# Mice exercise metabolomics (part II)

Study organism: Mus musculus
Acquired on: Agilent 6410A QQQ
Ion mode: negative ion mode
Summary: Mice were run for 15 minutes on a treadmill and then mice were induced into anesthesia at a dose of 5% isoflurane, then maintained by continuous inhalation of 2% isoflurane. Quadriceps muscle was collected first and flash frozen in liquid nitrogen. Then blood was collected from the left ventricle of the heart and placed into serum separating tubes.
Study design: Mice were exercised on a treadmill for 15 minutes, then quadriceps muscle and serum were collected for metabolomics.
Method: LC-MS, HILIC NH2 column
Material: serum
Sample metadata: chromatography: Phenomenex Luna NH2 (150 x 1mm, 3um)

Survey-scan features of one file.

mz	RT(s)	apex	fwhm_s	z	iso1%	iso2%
175.046	1380	9.6e3	140	-	-	-
255.236	1380	3.1e3	67	1	20	-
288.913	1383	5.9e3	71	1	17	-
172.961	1384	2.0e4	110	-	-	-
173.961	1388	2.9e3	129	-	-	-
310.905	1390	2.4e3	42	-	-	-
154.951	1391	1.1e4	43	-	-	-
292.894	1391	3.3e3	22	-	-	-
136.940	1391	3.2e3	33	-	-	-
258.925	1394	9.0e3	47	-	-	-
172.966	1396	1.9e4	12	-	-	-
258.929	1400	8.6e3	12	-	-	-
337.901	1400	2.5e3	19	-	-	-
335.905	1400	2.4e3	95	-	-	-
232.927	1401	2.1e4	12	-	-	-
286.919	1402	1.2e4	12	-	-	-
292.897	1402	3.5e3	49	-	-	-
175.051	1403	9.7e3	12	1	15	-
208.937	1404	1.3e4	12	-	-	-
175.047	1404	1.0e4	22	1	14	-
247.045	1404	3.2e3	24	-	-	-
292.893	1404	3.0e3	8	-	-	-
330.922	1406	3.6e3	40	-	-	-
172.961	1407	2.0e4	20	-	-	-
207.073	1411	5.8e3	67	-	-	-
255.239	1411	2.9e3	28	1	21	-
286.915	1412	1.2e4	22	-	-	-
154.951	1412	1.1e4	20	-	-	-
312.912	1412	5.3e3	38	-	-	-
208.938	1414	1.3e4	12	-	-	-
210.935	1414	5.6e3	22	-	-	-
364.891	1415	2.6e3	8	-	-	-
314.909	1415	2.4e3	20	-	-	-
232.930	1417	2.2e4	12	-	-	-
258.925	1419	8.8e3	17	-	-	-
136.940	1419	3.2e3	22	-	-	-
257.928	1419	2.4e3	20	-	-	-
288.916	1423	5.8e3	13	-	-	-
210.939	1423	5.6e3	8	-	-	-
207.076	1423	5.5e3	17	-	-	-
154.949	1429	1.1e4	6	-	-	-
232.927	1431	2.1e4	19	-	-	-
172.960	1431	2.1e4	6	-	-	-
208.936	1431	1.4e4	6	-	-	-
286.918	1431	1.2e4	18	-	-	-
288.912	1431	5.9e3	24	-	-	-
336.901	1435	8.6e3	115	-	-	-
207.071	1438	5.7e3	19	-	-	-
330.920	1440	3.2e3	9	-	-	-
286.913	1441	1.1e4	9	-	-	-
258.923	1441	8.3e3	9	-	-	-
292.893	1441	3.2e3	19	-	-	-
312.909	1442	5.4e3	19	-	-	-
136.940	1442	3.3e3	20	-	-	-
233.926	1443	3.3e3	9	-	-	-
255.236	1445	3.2e3	36	-	-	-
154.952	1446	1.2e4	31	-	-	-
292.896	1446	3.9e3	5	-	-	-
208.941	1447	1.3e4	11	-	-	-
258.927	1447	9.0e3	11	-	-	-
207.076	1447	5.7e3	11	-	-	-
312.914	1447	4.7e3	11	1	26	-
286.918	1448	1.2e4	11	-	-	-
234.929	1448	2.9e3	16	-	-	-
172.964	1451	2.2e4	38	-	-	-
247.048	1451	3.0e3	8	-	-	-
232.931	1455	2.1e4	16	-	-	-
233.928	1456	3.8e3	31	-	-	-
258.924	1458	1.0e4	49	-	-	-
336.901	1458	8.7e3	40	-	-	-
154.951	1461	1.2e4	49	-	-	-
312.911	1461	5.6e3	38	1	27	-
396.868	1461	4.3e3	252	1	34	-
288.912	1463	5.9e3	47	-	-	-
234.926	1463	3.4e3	52	-	-	-
364.893	1470	2.7e3	98	-	-	-
210.934	1474	6.1e3	26	-	-	-
247.045	1476	3.6e3	50	-	-	-
232.928	1478	2.2e4	28	-	-	-
335.906	1478	2.6e3	97	-	-	-
255.238	1479	2.8e3	7	-	-	-
174.959	1480	2.5e3	28	-	-	-
175.044	1483	1.0e4	9	-	-	-
255.234	1483	3.2e3	9	1	22	-
208.937	1484	1.4e4	43	-	-	-
233.925	1484	3.5e3	6	-	-	-
154.949	1486	1.2e4	10	-	-	-
286.915	1487	1.2e4	52	-	-	-
292.895	1487	3.6e3	45	1	31	-
310.904	1487	2.6e3	67	-	-	-
337.901	1488	2.4e3	81	-	-	-
172.961	1489	2.3e4	52	-	-	-
208.939	1489	1.4e4	13	-	-	-
247.043	1489	3.4e3	9	-	-	-
136.938	1490	3.1e3	9	-	-	-
336.900	1491	8.2e3	19	-	-	-
330.922	1492	3.9e3	56	-	-	-
255.237	1493	2.5e3	6	-	-	-
207.072	1496	6.1e3	52	-	-	-
233.929	1496	3.5e3	13	-	-	-
474.845	1496	2.6e3	73	-	-	-
980.016	1500	7.2e4	131	1	20	5
955.972	1500	2.9e4	131	-	-	-
957.970	1500	9.4e3	131	1	24	-
966.001	1500	8.3e3	263	1	39	10
996.011	1500	4.1e3	244	-	-	-
119.036	1500	3.8e3	4	-	-	-
119.036	1508	2.9e3	100	-	-	-
474.846	1509	2.6e3	75	-	-	-
207.074	1510	6.5e3	54	-	-	-
335.909	1510	2.5e3	12	-	-	-
396.869	1512	4.5e3	55	-	-	-
257.930	1513	2.5e3	5	-	-	-
172.963	1514	2.2e4	4	-	-	-
175.049	1514	9.9e3	13	-	-	-
288.914	1515	6.2e3	57	-	-	-
330.924	1515	3.6e3	6	1	26	-
257.931	1518	2.4e3	7	-	-	-
336.902	1522	8.8e3	105	-	-	-
210.936	1524	6.8e3	20	-	-	-
175.047	1526	1.0e4	17	-	-	-
136.940	1526	4.4e3	36	-	-	-
173.960	1527	2.7e3	32	-	-	-
292.894	1528	3.5e3	40	-	-	-
337.902	1528	2.3e3	29	-	-	-
364.895	1529	2.5e3	14	1	26	-
247.043	1537	3.6e3	5	1	19	48
208.938	1538	1.4e4	37	-	-	-
174.961	1540	2.7e3	41	-	-	-
310.906	1541	2.5e3	64	-	-	-
314.910	1542	2.6e3	51	-	-	-
257.929	1542	2.5e3	12	-	-	-
286.915	1543	1.2e4	35	-	-	-
258.926	1544	9.5e3	51	-	-	-
255.237	1544	2.7e3	33	-	-	-
232.931	1545	2.2e4	22	-	-	-
337.904	1548	2.5e3	21	-	-	-
175.049	1549	1.1e4	22	-	-	-
312.912	1549	5.8e3	81	-	-	-
330.923	1549	3.9e3	50	-	-	-
364.892	1550	2.7e3	55	-	-	-
154.951	1552	1.2e4	60	1	14	-
172.965	1554	2.2e4	8	-	-	-
210.937	1555	6.3e3	30	-	-	-
247.048	1556	3.6e3	22	-	-	-
255.240	1556	2.8e3	16	1	25	-
136.942	1557	3.7e3	22	-	-	-
292.898	1557	3.4e3	23	-	-	-
208.943	1558	1.4e4	7	-	-	-
208.941	1559	1.4e4	22	1	13	-
173.964	1559	2.7e3	22	-	-	-
233.931	1560	3.9e3	22	-	-	-
287.916	1561	2.6e3	63	-	-	-
172.962	1563	2.1e4	9	-	-	-
208.938	1563	1.4e4	5	-	-	-
174.958	1563	2.7e3	18	-	-	-
396.867	1564	4.0e3	23	-	-	-
175.047	1565	1.1e4	9	1	14	8
337.901	1565	2.5e3	21	-	-	-
173.960	1569	2.6e3	14	-	-	-
208.936	1570	1.5e4	14	-	-	-
292.893	1570	3.0e3	14	1	24	22
364.891	1570	2.6e3	19	-	-	-
175.045	1572	1.1e4	14	-	-	-
172.960	1573	2.3e4	14	-	-	-
232.926	1573	2.2e4	11	-	-	-
258.922	1573	9.5e3	14	-	-	-
210.934	1573	6.9e3	14	-	-	-
286.914	1577	1.2e4	14	1	18	-
314.908	1577	2.4e3	18	-	-	-
232.929	1578	2.2e4	7	-	-	-
207.076	1578	6.3e3	10	-	-	-
207.072	1579	6.0e3	14	-	-	-
247.044	1579	3.8e3	20	-	-	-
154.954	1581	1.2e4	15	-	-	-
314.912	1581	2.4e3	10	-	-	-
396.873	1583	3.9e3	17	-	-	-
232.932	1584	2.1e4	7	-	-	-
247.048	1584	3.6e3	11	-	-	-
330.924	1584	3.6e3	11	-	-	-
288.919	1587	5.9e3	8	-	-	-
312.917	1589	5.7e3	10	-	-	-
247.051	1589	3.9e3	6	-	-	-
233.930	1589	3.3e3	15	-	-	-
330.928	1591	3.7e3	6	-	-	-
208.939	1595	1.6e4	7	-	-	-
966.001	1595	8.2e3	124	-	-	-
232.929	1596	2.2e4	7	-	-	-
210.935	1596	7.0e3	7	-	-	-
314.911	1596	2.6e3	19	-	-	-
172.963	1597	2.3e4	7	-	-	-
234.929	1597	3.6e3	23	-	-	-
288.913	1598	5.9e3	31	-	-	-
173.962	1598	2.9e3	7	-	-	-
154.954	1600	1.4e4	19	-	-	-
136.943	1600	4.3e3	24	-	-	-
330.923	1600	3.7e3	19	-	-	-
259.928	1600	2.4e3	13	-	-	-
172.965	1603	2.6e4	16	-	-	-
174.961	1603	2.7e3	19	-	-	-
258.929	1606	9.3e3	27	-	-	-
233.931	1607	4.1e3	13	-	-	-
503.278	1607	2.4e3	17	-	-	-
210.939	1608	8.3e3	19	-	-	-
330.927	1608	3.4e3	26	-	-	-
173.965	1608	2.9e3	15	-	-	-
234.927	1609	3.5e3	7	-	-	-
255.827	1609	2.4e3	16	-	-	-
257.826	1610	2.6e3	37	-	-	-
175.050	1611	1.4e4	16	-	-	-
208.942	1612	1.9e4	19	-	-	-
288.915	1612	6.1e3	13	-	-	-
286.924	1614	1.4e4	6	-	-	-
233.937	1614	3.9e3	6	-	-	-
503.284	1614	2.7e3	36	-	-	-
173.970	1614	2.4e3	6	-	-	-
487.290	1615	3.4e3	19	-	-	-
433.304	1617	2.7e3	17	-	-	-
210.944	1618	8.3e3	6	-	-	-
119.036	1618	2.6e3	10	-	-	-
235.188	1619	2.9e3	21	-	-	-
227.206	1622	2.9e3	10	1	19	-
364.895	1622	2.7e3	134	-	-	-
173.962	1622	2.5e3	28	-	-	-
208.939	1623	2.0e4	53	1	12	-
154.954	1623	1.0e4	8	-	-	-
265.153	1623	9.2e3	9	1	13	8
255.238	1623	7.5e3	19	1	15	-
227.210	1624	3.0e3	12	-	-	-
248.979	1626	2.4e4	15	1	3	-
175.048	1626	1.6e4	19	-	-	-
283.270	1627	3.3e3	20	1	22	-
207.076	1630	1.0e4	21	-	-	-
258.925	1631	4.3e3	9	1	26	19
287.916	1631	2.4e3	99	-	-	-
119.033	1635	2.4e3	23	-	-	-
233.930	1636	3.6e3	18	-	-	-
286.917	1638	1.3e4	18	-	-	-
234.927	1638	3.3e3	24	-	-	-
172.963	1645	1.4e4	33	-	-	-
210.936	1645	8.1e3	33	-	-	-
286.916	1646	1.3e4	33	-	-	-
233.929	1646	3.7e3	30	-	-	-
258.927	1653	4.2e3	12	-	-	-
249.042	1653	3.2e3	30	-	-	-
209.940	1655	2.4e3	32	-	-	-
194.911	1664	3.3e3	37	-	-	-
176.050	1664	2.4e3	73	-	-	-
247.047	1665	7.2e3	65	-	-	-
119.032	1666	2.3e3	11	-	-	-
258.925	1669	4.3e3	18	-	-	-
207.074	1672	1.0e4	33	-	-	-
232.931	1675	1.7e4	12	-	-	-
234.928	1675	3.2e3	102	-	-	-
336.906	1677	3.2e3	10	-	-	-
288.914	1680	5.8e3	18	1	17	-
286.917	1681	1.2e4	9	-	-	-
258.927	1681	3.8e3	5	-	-	-
208.939	1682	1.5e4	9	-	-	-
172.963	1682	1.1e4	85	-	-	-
154.952	1682	5.5e3	9	-	-	-
255.238	1682	5.2e3	12	-	-	-
265.153	1683	2.4e3	9	-	-	-
175.049	1684	1.7e4	12	-	-	-
207.075	1684	1.1e4	12	-	-	-
194.911	1685	3.3e3	10	-	-	-
233.929	1686	3.1e3	20	-	-	-
336.902	1686	3.0e3	163	-	-	-
154.951	1690	5.5e3	25	1	10	14
194.909	1690	2.9e3	7	1	23	-
208.938	1691	1.4e4	8	-	-	-
207.072	1691	1.1e4	8	1	14	-
261.062	1692	2.5e3	44	-	-	-
286.915	1693	1.1e4	8	-	-	-
194.913	1696	2.6e3	8	-	-	-
283.272	1697	2.8e3	4	-	-	-
175.050	1699	1.7e4	15	-	-	-
286.919	1700	1.0e4	11	-	-	-
154.952	1700	5.0e3	48	-	-	-
207.073	1702	1.1e4	11	-	-	-
172.961	1702	1.0e4	11	-	-	-
286.916	1702	9.9e3	39	-	-	-
176.052	1702	2.5e3	25	-	-	-
210.936	1704	6.6e3	39	-	-	-
288.912	1704	4.8e3	9	-	-	-
247.048	1705	7.5e3	24	-	-	-
258.925	1705	4.0e3	123	-	-	-
265.155	1705	3.0e3	29	-	-	-
233.929	1705	2.7e3	59	-	-	-
283.268	1708	2.9e3	12	-	-	-
247.044	1709	6.8e3	11	-	-	-
288.914	1712	4.5e3	29	-	-	-
208.938	1717	1.4e4	121	-	-	-
272.890	1717	2.4e3	28	-	-	-
247.048	1724	7.4e3	11	-	-	-
119.035	1728	2.6e3	34	-	-	-
176.048	1728	2.5e3	45	-	-	-
283.269	1731	2.9e3	46	-	-	-
265.151	1733	3.0e3	39	-	-	-
247.045	1738	7.9e3	25	-	-	-
261.060	1739	2.5e3	40	-	-	-
272.887	1739	2.5e3	123	-	-	-
154.952	1742	4.5e3	6	-	-	-
261.063	1744	2.4e3	9	-	-	-
210.938	1745	5.6e3	21	-	-	-
247.046	1747	7.9e3	16	-	-	-
286.917	1748	9.3e3	21	-	-	-
265.153	1749	3.4e3	21	-	-	-
176.049	1750	2.7e3	76	-	-	-
154.950	1751	4.4e3	96	-	-	-
175.047	1755	1.9e4	82	-	-	-
248.977	1755	5.1e3	53	-	-	-
210.935	1756	5.9e3	70	-	-	-
288.913	1757	4.5e3	104	-	-	-
157.128	1758	2.8e3	60	-	-	-
233.932	1758	2.4e3	21	-	-	-
172.961	1763	9.1e3	63	-	-	-
249.037	1764	3.5e3	7	1	12	-
265.151	1766	3.2e3	19	-	-	-
261.060	1775	2.6e3	23	-	-	-
255.236	1777	6.1e3	46	1	22	-
265.151	1780	3.2e3	37	-	-	-
175.047	1793	1.9e4	29	-	-	-
233.927	1806	2.3e3	27	-	-	-
285.104	1808	2.7e3	169	1	22	-
247.043	1811	9.0e3	19	-	-	-
249.040	1811	4.3e3	47	-	-	-
207.074	1812	1.2e4	124	-	-	-
194.910	1814	2.9e3	43	-	-	-
283.268	1816	3.1e3	92	-	-	-
255.236	1817	6.4e3	31	-	-	-
154.953	1817	3.3e3	12	-	-	-
208.937	1820	1.2e4	31	-	-	-
247.045	1823	9.6e3	74	1	13	-
210.935	1825	5.2e3	31	-	-	-
258.925	1825	3.3e3	31	1	18	-
261.060	1826	2.5e3	48	-	-	-
232.927	1828	1.2e4	31	-	-	-
175.046	1829	1.9e4	28	1	13	6
248.975	1830	6.1e3	86	-	-	-
157.125	1831	2.6e3	15	-	-	-
207.073	1832	1.2e4	25	-	-	-
194.909	1835	2.5e3	10	-	-	-
258.921	1840	3.0e3	6	1	23	-
249.038	1842	4.4e3	22	-	-	-
966.999	1843	4.2e3	116	-	-	-
283.264	1843	3.0e3	7	-	-	-
980.017	1844	6.0e4	339	1	22	5
955.972	1844	4.7e4	64	1	19	32
978.978	1844	1.6e4	3	-	-	-
805.985	1844	1.0e4	5	1	18	-
119.035	1844	9.0e3	3	1	12	12
286.913	1844	7.2e3	7	-	-	-
996.011	1844	6.2e3	116	-	-	-
982.994	1844	3.9e3	4	1	30	-
1040.039	1844	3.0e3	3	1	31	-
261.057	1844	2.6e3	7	-	-	-
172.961	1853	7.5e3	81	-	-	-
255.236	1853	6.0e3	60	-	-	-
258.922	1855	3.0e3	8	-	-	-
154.948	1855	2.9e3	8	-	-	-
249.041	1857	4.2e3	21	-	-	-
288.912	1859	3.7e3	81	-	-	-
157.128	1859	2.7e3	9	-	-	-
258.925	1860	3.3e3	21	-	-	-
194.910	1865	2.4e3	42	-	-	-
210.934	1868	5.3e3	225	-	-	-
208.938	1869	1.2e4	81	-	-	-
207.073	1875	1.4e4	28	-	-	-
154.950	1886	3.9e3	149	-	-	-
258.924	1901	3.2e3	127	-	-	-
207.072	1903	1.2e4	38	-	-	-
249.039	1903	4.4e3	46	-	-	-
232.928	1919	1.0e4	52	-	-	-
248.975	1919	7.2e3	130	-	-	-
312.911	1923	2.5e3	82	-	-	-
283.267	1927	3.5e3	105	-	-	-
207.073	1928	1.3e4	25	1	16	6
172.962	1936	5.9e3	11	-	-	-
288.914	1938	3.2e3	11	-	-	-
261.060	1941	3.3e3	97	-	-	-
288.910	1942	3.3e3	16	-	-	-
175.046	1948	1.8e4	83	-	-	-
197.810	1951	2.4e3	109	-	-	-
232.930	1957	9.3e3	6	-	-	-
286.918	1957	5.9e3	8	-	-	-
255.238	1960	5.6e3	8	-	-	-
283.270	1960	2.9e3	6	-	-	-
157.126	1969	3.0e3	76	-	-	-
312.910	1969	2.4e3	73	-	-	-
283.267	1985	3.1e3	23	-	-	-
285.103	1991	3.0e3	205	-	-	-
249.039	1994	5.4e3	75	-	-	-
176.046	1998	2.5e3	8	-	-	-
247.046	2009	1.1e4	13	-	-	-
258.925	2009	3.2e3	19	-	-	-
283.267	2012	3.1e3	44	1	21	-
285.106	2013	2.8e3	13	1	19	-
249.040	2050	5.1e3	12	-	-	-
261.059	2072	3.6e3	146	-	-	-
